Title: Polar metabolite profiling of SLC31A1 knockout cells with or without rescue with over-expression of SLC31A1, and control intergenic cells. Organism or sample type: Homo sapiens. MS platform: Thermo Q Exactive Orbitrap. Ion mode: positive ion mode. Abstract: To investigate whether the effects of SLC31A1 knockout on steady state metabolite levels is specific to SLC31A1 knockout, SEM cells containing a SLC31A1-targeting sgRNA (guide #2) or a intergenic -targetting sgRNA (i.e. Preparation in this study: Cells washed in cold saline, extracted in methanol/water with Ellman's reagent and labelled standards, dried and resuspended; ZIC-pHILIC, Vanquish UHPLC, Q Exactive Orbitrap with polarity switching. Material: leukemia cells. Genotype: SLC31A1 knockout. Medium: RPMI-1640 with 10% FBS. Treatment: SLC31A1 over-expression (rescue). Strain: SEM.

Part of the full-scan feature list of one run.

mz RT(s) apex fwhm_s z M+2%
206.066 632 7.9e5 14 - -
235.092 632 7.5e5 19 - -
278.087 632 5.5e5 18 - -
192.087 632 4.6e5 29 - -
275.087 632 3.1e5 16 - -
192.050 632 3.1e5 13 - -
248.076 632 3.0e5 35 - -
276.071 632 2.8e5 26 - -
142.123 632 2.8e5 457 - -
294.082 632 2.1e5 16 - -
347.168 632 2.1e5 11 - -
160.060 632 2.0e5 21 - -
240.170 632 1.9e5 22 - -
275.037 632 1.8e5 8 - -
144.982 634 2.7e6 98 - -
146.980 634 1.2e6 64 - -
132.077 634 7.1e5 8 - -
142.050 634 5.9e5 88 - -
155.081 634 5.2e5 27 - -
176.092 634 4.8e5 14 - -
211.071 634 4.5e5 14 - -
129.066 634 4.2e5 59 - -
210.061 634 3.8e5 13 - -
349.054 634 3.7e5 13 - -
242.066 634 3.7e5 19 - -
277.103 634 3.7e5 11 - -
173.056 634 3.4e5 14 - -
219.134 634 3.4e5 27 - -
189.087 634 3.1e5 35 - -
241.031 634 2.9e5 11 - -
232.081 634 2.6e5 24 - -
114.055 634 2.6e5 146 - -
230.066 634 2.5e5 35 - -
213.048 634 2.1e5 16 - -
148.066 634 2.1e5 29 - -
263.087 634 2.0e5 32 - -
306.082 634 1.9e5 13 - -
224.076 636 1.5e6 42 1 -
249.045 636 9.7e5 13 - -
209.003 636 7.9e5 14 - -
232.140 636 4.7e5 13 - -
112.039 636 4.2e5 27 - -
232.045 636 2.5e5 13 - -
137.046 636 2.1e5 14 - -
186.040 636 2.0e5 62 - -
97.076 636 1.8e5 117 - -
284.098 637 9.2e5 13 - -
262.103 637 7.6e5 21 - -
187.071 637 6.1e5 16 - -
231.011 637 4.3e5 11 - -
252.993 637 2.7e5 14 - -
274.975 637 2.6e5 14 - -
264.071 637 2.5e5 34 - -
142.026 639 6.4e5 13 - -
260.076 639 6.1e5 29 - -
171.149 639 4.6e5 117 - -
202.082 639 3.2e5 11 - -
157.061 639 1.9e5 59 - -
117.102 640 3.0e5 45 - -
201.087 640 2.1e5 37 - -
221.077 642 1.1e6 14 - -
204.050 642 5.4e5 14 - -
219.098 642 5.4e5 22 - -
245.077 642 2.3e5 42 - -
338.076 644 9.8e5 11 - -
501.030 644 7.7e5 19 1 -
830.342 644 5.5e5 11 - -
141.066 644 4.5e5 48 - -
504.965 644 3.4e5 13 - -
500.023 644 2.3e5 11 - -
482.997 644 2.3e5 19 - -
428.276 644 2.3e5 165 - -
831.093 644 2.1e5 11 - -
218.125 645 4.8e5 14 - -
142.948 645 2.6e5 13 - -
314.108 645 2.4e5 16 - -
198.112 645 2.2e5 449 - -
167.081 645 2.2e5 53 - -
203.066 645 1.8e5 27 - -
88.076 647 1.7e6 222 - -
712.150 647 3.6e5 13 - -
128.034 647 3.6e5 59 - -
127.050 647 2.4e5 56 - -
242.077 647 2.1e5 32 - -
239.070 647 1.9e5 13 - -
335.074 648 1.7e6 13 1 -
260.197 648 6.0e5 19 - -
76.076 648 5.9e5 24 - -
988.114 648 3.3e5 27 - -
228.050 648 3.0e5 13 - -
357.056 648 2.4e5 13 - -
203.007 648 2.3e5 11 - -
186.160 648 2.2e5 148 - -
200.055 650 1.9e5 50 - -
223.075 653 2.5e6 11 - -
171.040 653 1.6e6 11 - -
248.088 653 6.7e5 14 - -
231.061 653 6.4e5 13 - -
290.146 653 5.0e5 13 - -
203.052 653 4.1e5 8 - -
158.092 653 3.1e5 26 - -
150.998 653 2.8e5 14 - -
272.088 653 2.4e5 11 - -
711.866 653 2.3e5 27 - -
293.098 653 2.2e5 35 - -
280.066 653 2.1e5 11 - -
830.258 653 2.1e5 42 - -
184.048 655 2.9e6 10 - -
110.071 655 9.7e5 42 - -
234.077 655 6.8e5 11 - -
194.118 655 6.1e5 423 - -
712.008 655 4.4e5 29 - -
391.102 655 3.0e5 8 - -
304.161 655 2.7e5 18 - -
234.061 655 2.3e5 22 - -
185.071 655 2.3e5 19 - -
987.914 655 2.3e5 27 - -
725.926 655 2.1e5 10 - -
258.072 655 1.9e5 14 - -
262.139 655 1.9e5 10 - -
246.061 655 1.9e5 18 - -
386.146 655 1.8e5 10 - -
618.325 656 2.1e6 27 - -
823.596 656 1.4e6 24 - -
617.698 656 1.3e6 18 1 -
706.656 656 9.5e5 19 - -
201.051 656 7.1e5 32 - -
205.155 656 6.9e5 14 - -
766.778 656 5.7e5 35 - -
746.099 656 4.3e5 13 - -
766.546 656 3.7e5 29 - -
389.131 656 3.6e5 11 - -
360.140 656 3.6e5 13 - -
906.009 656 3.5e5 18 - -
767.008 656 3.4e5 14 - -
988.314 656 2.7e5 21 - -
229.045 656 2.4e5 11 - -
988.514 656 2.3e5 32 - -
187.035 656 2.2e5 10 - -
273.072 656 1.9e5 14 - -
306.082 656 1.9e5 19 - -
706.370 658 2.8e6 30 - -
710.036 658 2.8e6 10 1 15
706.513 658 1.8e6 21 - -
238.056 658 1.1e6 13 - -
766.624 658 5.7e5 21 - -
766.855 658 5.3e5 32 - -
830.425 658 5.2e5 18 3 -
192.050 658 4.1e5 21 - -
824.263 658 3.7e5 21 - -
244.067 658 3.2e5 13 - -
189.123 658 2.5e5 140 - -
212.105 658 2.0e5 13 - -
649.931 658 1.9e5 19 - -
285.093 658 1.8e5 14 - -
627.950 660 1.3e6 14 1 17
823.429 660 1.1e6 19 3 -
194.085 660 9.4e5 45 - -
830.592 660 7.5e5 14 - -
447.068 660 6.7e5 13 - -
830.509 660 5.7e5 14 - -
618.576 660 5.6e5 14 - -
324.059 660 5.0e5 13 - -
830.925 660 2.1e5 27 - -
618.199 661 2.8e6 32 - -
617.824 661 2.6e6 34 1 -
823.930 661 1.2e6 18 - -
705.797 661 1.1e6 30 1 -
618.450 661 9.0e5 34 - -
711.936 661 4.7e5 16 - -
507.964 661 4.5e5 13 - -
766.931 661 4.4e5 27 - -
830.844 661 3.9e5 14 - -
830.342 661 3.9e5 13 3 -
139.018 661 3.6e5 18 - -
905.827 661 3.1e5 27 - -
906.100 661 2.8e5 38 - -
611.977 661 2.5e5 14 - -
545.960 661 2.2e5 14 - -
212.084 661 2.2e5 29 - -
276.155 661 2.1e5 13 - -
508.054 661 1.9e5 11 - -
546.999 663 1.8e6 13 1 15
551.953 663 1.3e6 14 1 18
766.701 663 6.2e5 24 - -
567.970 663 5.8e5 16 1 -
348.070 663 4.7e5 32 - -
823.262 663 4.5e5 21 - -
273.037 663 4.4e5 16 - -
708.512 663 3.8e5 30 - -
553.061 663 3.4e5 14 - -
563.923 663 3.0e5 14 - -
560.925 663 2.8e5 11 - -
534.000 663 2.4e5 13 - -
601.952 663 2.1e5 11 - -
124.041 663 2.1e5 43 - -
711.795 663 2.1e5 14 - -
840.260 663 2.0e5 30 - -
97.991 663 1.8e5 13 - -
508.042 664 5.6e5 13 - -
